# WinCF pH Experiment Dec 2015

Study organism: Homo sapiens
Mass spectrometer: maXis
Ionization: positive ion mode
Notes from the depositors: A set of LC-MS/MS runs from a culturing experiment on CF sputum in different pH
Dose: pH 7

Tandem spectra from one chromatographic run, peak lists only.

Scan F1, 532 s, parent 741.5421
#Mass	int
97.098	12
121.106	12
124.995	11
146.979	19
184.070	100
263.230	15
313.272	15
330.293	12
483.743	13
537.501	13
577.562	12
599.497	27
600.507	39
601.516	22
603.532	49
604.546	36
682.511	19
683.491	25

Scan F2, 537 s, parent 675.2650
#Mass	int
127.897	27
149.020	35
166.096	39
177.106	27
205.102	28
205.184	29
256.038	30
272.151	29
286.306	31
367.311	31
389.318	28
416.342	27
537.555	26
599.222	25
637.289	27
658.720	38
673.334	29
675.261	100

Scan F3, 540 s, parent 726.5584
#Mass	int
130.046	17
146.979	19
184.074	70
361.278	16
502.405	17
517.344	16
542.491	31
587.545	24
589.515	19
589.559	24
666.480	54
667.473	20
668.486	27
683.233	100
684.230	46
685.228	44
686.235	18
724.538	17

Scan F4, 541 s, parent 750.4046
#Mass	int
184.070	100
185.072	16
367.249	5
387.264	4
571.445	5
605.536	7
709.372	28
710.383	19
711.380	17
712.378	10
748.620	6

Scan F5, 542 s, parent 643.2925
#Mass	int
120.077	8
154.133	8
163.141	8
173.084	8
196.204	8
263.246	7
284.169	8
287.305	16
291.200	7
317.244	8
335.258	9
336.183	7
337.271	7
360.289	7
413.257	8
485.366	7
627.501	8
643.295	100

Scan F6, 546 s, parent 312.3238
#Mass	int
97.088	8
102.091	11
112.081	8
116.105	20
130.123	8
135.110	10
172.092	17
190.098	9
214.206	9
228.117	10
228.165	10
257.274	9
266.196	9
270.283	9
272.151	9
284.297	11
310.306	24
312.320	100

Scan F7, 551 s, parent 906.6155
#Mass	int
133.099	14
184.070	55
286.305	42
291.215	13
305.010	15
335.172	18
337.262	24
433.255	14
475.354	15
479.363	13
509.185	20
545.341	15
565.242	18
566.245	14
621.315	100
622.307	50
623.314	13
725.545	19

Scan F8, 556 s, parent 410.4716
#Mass	int
109.099	8
116.015	7
121.062	9
121.104	10
124.998	8
125.073	8
184.071	11
214.251	9
242.285	9
249.230	8
264.265	28
264.299	7
265.269	7
350.322	7
350.382	7
380.357	7
391.352	7
410.471	100

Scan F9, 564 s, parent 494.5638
#Mass	int
109.103	5
117.065	5
125.142	5
134.097	5
143.165	5
183.187	5
184.070	5
212.110	5
214.099	5
221.146	5
258.275	9
268.302	5
329.124	5
373.261	6
381.257	5
433.339	7
478.542	7
494.564	100

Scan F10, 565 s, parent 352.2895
#Mass	int
123.120	5
125.000	13
141.059	4
166.066	5
184.072	100
185.077	8
256.260	7
264.266	47
265.272	24
312.325	8

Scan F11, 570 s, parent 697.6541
#Mass	int
97.064	5
184.071	8
209.086	4
225.063	4
286.305	13
311.294	5
360.321	100
361.322	23
361.409	4
362.314	6
362.342	7
363.284	10
440.934	5
463.259	5
537.512	4
694.641	5
695.588	6
695.633	10

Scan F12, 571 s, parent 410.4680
#Mass	int
100.079	5
132.096	7
158.184	5
165.070	6
166.058	5
171.000	5
184.072	20
186.222	5
210.128	5
214.251	5
242.282	9
264.260	8
265.272	7
275.149	5
282.271	5
369.366	5
394.404	5
410.467	100
